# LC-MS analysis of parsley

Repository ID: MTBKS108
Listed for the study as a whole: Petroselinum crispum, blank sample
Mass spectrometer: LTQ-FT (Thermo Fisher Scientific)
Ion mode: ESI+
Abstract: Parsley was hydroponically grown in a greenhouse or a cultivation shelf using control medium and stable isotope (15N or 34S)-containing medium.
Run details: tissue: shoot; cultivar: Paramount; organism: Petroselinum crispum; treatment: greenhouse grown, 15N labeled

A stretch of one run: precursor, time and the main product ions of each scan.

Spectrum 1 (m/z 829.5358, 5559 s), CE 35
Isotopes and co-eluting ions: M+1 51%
**dominant** 798.6187 / 813.5259 / 630.8969 / 609.3745 / 572.5296 / 584.1501 / 665.8864 / 520.2189
**intermediate** 784.4644 / 535.4815 / 677.6373 / 488.5189 / 797.2651 / 519.5226 / 553.4615 / 544.3790 / 477.3593 / 667.4724 / 812.3068 / 474.3867 / 782.4671 / 647.4040 / 651.6564 / 398.3925 / 617.7330 / 780.7886 / 654.2773 / 582.3597 / 614.5560 / 338.2438 / 701.1608 / 277.2691 / 361.2896 / 693.2924 / 534.5023 / 811.0438

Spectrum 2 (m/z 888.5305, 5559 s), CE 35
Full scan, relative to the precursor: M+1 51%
**dominant** 617.4859 / 872.2076 / 442.3352 / 692.8188 / 817.5379 / 674.9831 / 531.4051 / 605.3912 / 445.8217 / 530.4983 / 844.6909 / 846.3294 / 606.0219 / 776.1522 / 635.5609 / 642.3096 / 658.4965 / 493.4545 / 708.0615 / 720.2465 / 782.7647 / 673.8170 / 769.6994 / 816.3511 / 469.0854 / 741.0518
**intermediate** 853.1541 / 872.8613 / 813.8723 / 675.6110 / 294.2988

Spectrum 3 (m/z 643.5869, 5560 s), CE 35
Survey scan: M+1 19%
**dominant** 625.2785 / 583.3890 / 609.5743 / 607.1293 / 419.1785 / 527.1519
**intermediate** 552.9958 / 626.3981 / 483.4935 / 569.4600 / 600.9764 / 525.4200 / 329.3870 / 378.2126 / 612.6907 / 337.2891 / 441.1558 / 485.2855 / 283.1100 / 369.1758 / 497.3977 / 359.2935 / 594.2045 / 509.9656 / 250.0322 / 542.4552 / 599.3822 / 400.3790 / 470.9251 / 424.7193 / 268.9056 / 582.5103 / 469.5223 / 555.3184 / 315.1671 / 208.1493

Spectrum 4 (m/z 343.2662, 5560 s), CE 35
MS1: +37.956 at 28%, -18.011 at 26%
**dominant** 325.2195
**intermediate** 307.3129 / 301.1811
**minor** 122.8908 / 249.0869 / 297.0577 / 255.1364 / 283.0983 / 247.2994 / 151.0663 / 109.0749 / 285.1474 / 203.0893 / 326.2885 / 204.9958 / 111.0098 / 219.1762 / 159.1066 / 253.2467 / 284.2039

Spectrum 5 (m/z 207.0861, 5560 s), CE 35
**dominant** 151.0680 / 189.0903 / 133.0722 / 145.0441
**intermediate** 128.9746 / 147.0136 / 88.9664 / 123.0041 / 176.0668 / 179.1103 / 165.1783 / 177.0269 / 110.9621 / 149.0155 / 162.9451 / 161.0647
**minor** 68.9324 / 175.0810 / 109.1204 / 166.0348 / 118.9423 / 137.0424 / 150.0874 / 128.0465 / 100.9272 / 83.0270 / 106.9257 / 190.8959 / 87.1089 / 192.1681 / 134.8890 / 170.9349 / 121.0533 / 96.8822 / 98.9650 / 192.8982

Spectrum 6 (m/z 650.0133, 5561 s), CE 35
**dominant** 631.2856 / 613.4641
**intermediate** 487.3303 / 255.2524 / 527.1710 / 381.0901 / 557.1755 / 591.5131 / 606.6874 / 507.7446 / 519.5808 / 307.3580 / 409.1815 / 589.8085 / 407.4584 / 309.3233 / 477.3193 / 443.2083 / 590.4984 / 592.5707 / 603.4730 / 521.4371 / 632.6619 / 498.1312 / 501.3941 / 577.4698 / 423.2648 / 401.3727 / 329.1591 / 615.2568 / 587.8804 / 321.2841 / 475.2880 / 588.9459 / 585.2635 / 279.2387

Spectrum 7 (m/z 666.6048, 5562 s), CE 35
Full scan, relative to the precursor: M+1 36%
**dominant** 648.5573 / 607.6270 / 538.4547 / 496.3563
**intermediate** 592.0718 / 470.7339 / 620.8256 / 217.2477 / 564.3109 / 578.1031 / 384.2988 / 579.2647 / 252.9555 / 493.1475 / 279.0876 / 393.2387 / 610.7066 / 497.4714 / 473.0952 / 598.6354 / 387.2892 / 460.9285 / 613.2734 / 565.4658 / 478.4343 / 507.4351 / 575.3067 / 264.9585 / 603.3925 / 426.2974 / 299.2711 / 287.2609 / 313.0095 / 359.1863 / 438.2412 / 505.3831

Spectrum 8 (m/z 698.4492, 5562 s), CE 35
**dominant** 501.4283 / 680.4283 / 663.1448 / 519.6120
**intermediate** 626.0068 / 221.0383 / 406.3859 / 487.7285 / 495.4427 / 600.6042 / 282.1599 / 351.8584 / 566.4155 / 240.1228 / 463.0093 / 368.7096 / 652.2883 / 533.4644 / 608.4205 / 405.3943 / 267.1414 / 483.3821 / 649.6628 / 328.8839 / 451.7057 / 665.4264 / 367.2173 / 611.1549 / 624.4298 / 385.1822 / 612.0585 / 261.1523 / 304.1871 / 468.0017 / 269.1776 / 607.7653

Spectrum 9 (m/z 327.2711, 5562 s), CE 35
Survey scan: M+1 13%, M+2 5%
**dominant** 311.1456
**intermediate** 255.1088 / 250.8518 / 252.9478 / 283.2585 / 312.1687
**minor** 293.1948 / 297.2258 / 269.1106 / 229.1172 / 287.9907 / 249.1072 / 267.2697 / 186.9421 / 269.9160 / 184.8339 / 213.1391 / 137.0398 / 215.1044 / 180.9374 / 287.1755 / 131.1250 / 153.0734 / 123.1413 / 273.1304 / 135.1353 / 144.0043 / 259.0234 / 183.1883 / 138.9865 / 101.0797 / 221.1115 / 132.9771 / 99.0182 / 193.0280 / 142.9033

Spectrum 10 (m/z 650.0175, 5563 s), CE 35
**dominant** 631.2974 / 589.2960 / 507.3926 / 475.5067 / 593.1751 / 504.3759 / 519.4775 / 515.4347 / 277.1516 / 461.2782 / 561.5496
**intermediate** 356.8496 / 548.8425 / 590.4649 / 408.3889 / 351.3839 / 403.1945 / 613.2753 / 443.3242 / 518.6267 / 271.2705 / 392.4526 / 419.7234 / 333.3777 / 477.4861 / 297.0148 / 433.3248 / 385.2273 / 479.3076 / 469.8459 / 427.1796 / 509.8908 / 389.2410 / 511.6588 / 488.0955 / 585.7061

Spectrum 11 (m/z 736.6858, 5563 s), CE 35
**dominant** 718.3889 / 719.5293 / 648.3286 / 507.3716 / 271.1488 / 624.5556 / 431.1484 / 676.4680 / 519.2505 / 574.1885 / 525.3398 / 589.2256 / 521.5003 / 491.3956 / 508.4877 / 644.9811 / 635.4106 / 606.2626 / 503.5043 / 486.5796 / 554.0845 / 623.1778 / 548.3382 / 226.8802 / 557.4282 / 692.9776 / 418.4330
**intermediate** 438.4421 / 291.1869 / 308.0859 / 356.1979 / 602.3872 / 420.4711 / 352.2461 / 480.4988 / 485.4929

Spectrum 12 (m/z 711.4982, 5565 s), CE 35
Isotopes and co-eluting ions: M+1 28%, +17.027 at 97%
**dominant** 599.5042
**minor** 651.2431 / 693.5794 / 643.0598 / 355.0727 / 653.4286 / 529.4056 / 393.4231 / 665.1070 / 323.0353 / 577.1069 / 569.5718 / 617.2823 / 613.4619 / 347.2178 / 523.5024 / 543.5928 / 566.1473 / 679.2169 / 449.1304 / 561.1481 / 271.1134 / 369.2355 / 563.5638 / 387.0217
